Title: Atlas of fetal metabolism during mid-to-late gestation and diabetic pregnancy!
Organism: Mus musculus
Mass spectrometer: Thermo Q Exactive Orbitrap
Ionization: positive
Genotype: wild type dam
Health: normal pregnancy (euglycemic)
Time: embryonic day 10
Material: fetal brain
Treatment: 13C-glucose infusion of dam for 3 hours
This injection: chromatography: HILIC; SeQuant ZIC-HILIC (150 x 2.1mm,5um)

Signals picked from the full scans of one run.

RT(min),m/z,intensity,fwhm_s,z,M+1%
9.67,137.0548,1.8e4,13,-,-
9.67,710.3632,1.2e4,27,-,-
9.67,223.1113,9.4e3,13,-,-
9.67,95.0608,9.2e3,385,-,-
9.67,264.1589,9.1e3,161,-,-
9.67,88.0396,7.9e3,17,-,-
9.73,375.1138,1.4e5,17,1,16
9.73,243.0737,1.3e5,31,-,-
9.73,278.0631,8.4e4,17,-,-
9.73,122.0813,6.8e4,493,-,-
9.73,265.1113,6.8e4,34,1,15
9.73,199.0324,6.6e4,20,-,-
9.73,261.0366,5.5e4,20,1,26
9.73,284.0830,3.7e4,17,-,-
9.73,279.0665,3.4e4,17,-,-
9.73,744.0816,2.9e4,17,-,-
9.73,281.0730,2.9e4,17,-,-
9.73,225.0156,2.6e4,17,-,-
9.73,200.0356,2.6e4,20,-,-
9.73,280.0699,2.5e4,17,-,-
9.73,221.1489,2.1e4,20,-,-
9.73,201.0392,1.9e4,17,-,-
9.73,267.0565,1.9e4,13,-,-
9.73,551.9507,1.9e4,30,1,46
9.73,117.0700,1.5e4,487,-,-
9.73,621.6942,1.5e4,30,-,-
9.73,227.2115,1.1e4,468,-,-
9.73,217.0817,7.0e3,28,-,-
9.79,277.1024,6.4e4,17,-,-
9.79,283.0183,3.3e4,20,-,-
9.79,709.9333,2.7e4,31,-,-
9.79,621.4436,2.6e4,37,-,-
9.79,273.1474,2.3e4,24,-,-
9.79,289.0383,2.0e4,14,-,-
9.79,290.1451,2.0e4,17,-,-
9.79,206.1520,1.6e4,21,-,-
9.79,286.0282,1.4e4,14,-,-
9.79,397.1644,1.1e4,31,-,-
9.79,214.9706,1.1e4,64,-,-
9.79,392.2866,9.5e3,212,-,-
9.79,173.1283,9.4e3,402,-,-
9.79,253.1795,7.8e3,333,-,-
9.84,304.1609,1.8e5,21,1,12
9.84,408.1605,1.8e5,17,1,16
9.84,276.1549,1.7e5,21,1,10
9.84,350.1550,9.2e4,17,1,14
9.84,117.1024,6.1e4,28,-,-
9.84,631.1694,4.5e4,14,-,-
9.84,336.1394,4.0e4,17,-,-
9.84,366.1498,4.0e4,14,-,-
9.84,380.1293,2.5e4,17,-,-
9.84,265.0556,2.1e4,28,-,-
9.84,621.5690,1.9e4,61,-,-
9.84,287.0867,1.6e4,14,-,-
9.84,516.1849,1.6e4,14,-,-
9.84,298.1369,1.2e4,17,-,-
9.84,314.1703,7.9e3,24,-,-
9.90,343.0531,6.2e4,21,-,-
9.90,538.1668,2.7e4,21,-,-
9.90,475.2025,2.7e4,21,-,-
9.90,328.9943,2.1e4,17,-,-
9.90,203.1389,1.2e4,14,-,-
9.90,351.0681,1.1e4,14,-,-
9.90,145.0970,1.1e4,55,-,-
9.90,436.8649,7.5e3,14,-,-
9.90,190.0101,7.5e3,14,-,-
9.96,404.0246,4.6e4,24,-,-
9.96,203.1834,2.6e4,79,-,-
9.96,300.9830,2.3e4,44,-,-
9.96,203.0730,2.1e4,21,-,-
9.96,300.8910,1.8e4,24,-,-
9.96,308.1076,1.8e4,21,-,-
9.96,316.9604,1.6e4,87,-,-
9.96,260.0102,1.4e4,91,-,-
9.96,380.8571,1.4e4,24,-,-
9.96,187.0001,1.3e4,31,-,-
9.96,426.0064,9.2e3,14,-,-
9.96,322.9647,8.7e3,14,-,-
9.96,278.2110,8.5e3,72,-,-
9.96,379.9150,7.7e3,17,-,-
9.96,164.0081,7.5e3,17,-,-
9.96,157.0737,7.5e3,28,-,-
10.02,142.9480,1.3e5,38,-,-
10.02,192.0501,9.7e4,14,-,-
10.02,290.0977,6.0e4,21,-,-
10.02,340.0801,4.9e4,17,-,-
10.02,218.9839,4.6e4,94,-,-
10.02,204.1473,3.5e4,21,-,-
10.02,332.0530,2.4e4,55,-,-
10.02,217.9497,2.3e4,41,-,-
10.02,164.9299,2.2e4,28,-,-
10.02,262.9065,2.2e4,28,-,-
10.02,158.9218,2.1e4,41,-,-
10.02,262.1388,2.1e4,21,-,-
10.02,330.0724,1.8e4,45,-,-
10.02,297.9159,1.3e4,28,-,-
10.02,242.9990,9.6e3,31,-,-
10.02,205.0041,8.3e3,31,-,-
10.02,236.1123,6.4e3,31,-,-
10.02,183.9746,6.0e3,14,-,-
10.08,746.0969,8.2e4,21,1,26
10.08,257.1530,6.2e4,31,-,-
10.08,189.1344,2.1e4,44,-,-
10.08,395.0859,1.7e4,21,-,-
10.08,203.1193,1.6e4,24,-,-
10.08,768.0781,1.1e4,14,-,-
10.08,184.1331,7.5e3,115,-,-
10.08,99.0557,7.2e3,142,-,-
10.08,156.0247,6.9e3,24,-,-
10.08,226.1796,6.4e3,24,-,-
10.14,238.0375,4.2e4,17,-,-
10.14,342.2014,2.6e4,92,-,-
10.14,134.1175,1.6e4,24,-,-
10.14,141.0908,1.2e4,490,-,-
10.14,220.1818,9.6e3,412,-,-
10.14,244.0331,9.6e3,38,-,-
10.14,184.1008,8.7e3,38,-,-
10.14,170.1286,8.1e3,96,-,-
10.14,240.1704,7.6e3,129,-,-
10.14,171.0532,7.4e3,55,-,-
10.14,157.0857,6.8e3,125,-,-
10.14,216.1228,6.5e3,65,-,-
10.19,212.0590,1.2e5,21,1,7
10.19,172.1160,8.5e4,209,1,10
10.19,250.0505,7.9e4,27,-,-
10.19,276.1952,7.7e4,577,1,21
10.19,308.0816,7.0e4,17,-,-
10.19,651.1101,5.1e4,17,1,27
10.19,382.1997,4.7e4,21,-,-
10.19,657.1232,4.2e4,21,-,-
10.19,669.0778,3.5e4,17,1,53
10.19,311.1993,3.1e4,27,-,-
10.19,399.1437,2.7e4,24,-,-
10.19,70.5707,2.3e4,17,-,-
10.19,176.0917,2.1e4,157,-,-
10.19,824.2453,2.0e4,14,-,-
10.19,146.1651,1.5e4,21,-,-
10.19,519.1777,1.4e4,24,-,-
10.19,537.0974,1.4e4,17,-,-
10.19,205.1546,1.3e4,28,-,-
10.19,83.0861,1.2e4,31,-,-
10.19,173.0919,1.1e4,183,-,-
10.19,185.1169,9.0e3,337,-,-
10.19,235.1171,8.9e3,395,-,-
10.19,177.9574,8.6e3,34,-,-
10.19,354.2842,8.2e3,83,-,-
10.19,213.1318,8.0e3,24,-,-
10.19,103.0869,8.0e3,108,-,-
10.19,187.0962,7.6e3,368,-,-
10.19,154.0860,7.1e3,17,-,-
10.19,129.0909,6.7e3,21,-,-
10.19,376.3415,6.4e3,37,-,-
10.19,117.0912,6.3e3,31,-,-
10.25,315.1577,1.8e5,27,1,12
10.25,277.1024,8.9e4,14,-,-
10.25,590.0883,3.9e4,21,1,34
10.25,612.1261,3.0e4,17,-,-
10.25,749.0801,2.8e4,17,-,-
10.25,261.1206,1.9e4,38,-,-
10.25,617.1552,1.5e4,17,-,-
10.25,467.9962,1.4e4,20,-,-
10.25,755.0938,1.4e4,21,-,-
10.25,375.2230,1.4e4,14,-,-
10.25,423.1822,1.1e4,82,-,-
10.25,166.0862,1.1e4,201,-,-
10.25,225.1228,9.3e3,94,-,-
10.25,231.1432,7.7e3,24,-,-
10.25,370.2329,7.7e3,62,-,-
10.25,151.0864,7.4e3,132,-,-
10.25,171.1204,6.2e3,52,-,-
10.25,380.1908,6.0e3,21,-,-
10.30,212.0105,8.2e4,52,-,-
10.30,212.0644,5.3e4,21,-,-
10.30,733.1066,5.0e4,24,1,34
10.30,212.0551,2.7e4,34,-,-
10.30,134.9664,1.9e4,14,-,-
10.30,195.0250,1.9e4,14,-,-
10.30,243.1371,1.5e4,107,-,-
10.30,556.1368,1.2e4,14,-,-
10.30,129.0658,8.0e3,145,-,-
10.30,201.1234,6.9e3,55,-,-
10.30,118.1003,6.5e3,24,-,-
10.30,169.0858,6.4e3,87,-,-
10.36,263.0868,1.3e5,20,1,13
10.36,711.1251,1.0e5,20,1,27
10.36,245.0764,1.4e4,14,-,-
10.36,168.9895,1.0e4,14,-,-
10.36,100.1392,7.1e3,17,-,-
10.42,212.0617,1.1e5,95,-,-
10.42,248.0760,8.4e4,20,1,9
10.42,249.0712,6.1e4,17,-,-
10.42,198.9432,4.7e4,31,-,-
10.42,212.1247,4.2e4,10,-,-
10.42,240.9148,1.5e4,20,-,-
10.42,831.0790,1.3e4,24,-,-
10.42,262.8965,1.3e4,27,-,-
10.42,314.1703,1.3e4,38,-,-
10.42,318.8919,1.3e4,20,-,-
10.42,254.9386,8.7e3,24,-,-
10.42,200.2008,7.5e3,125,-,-
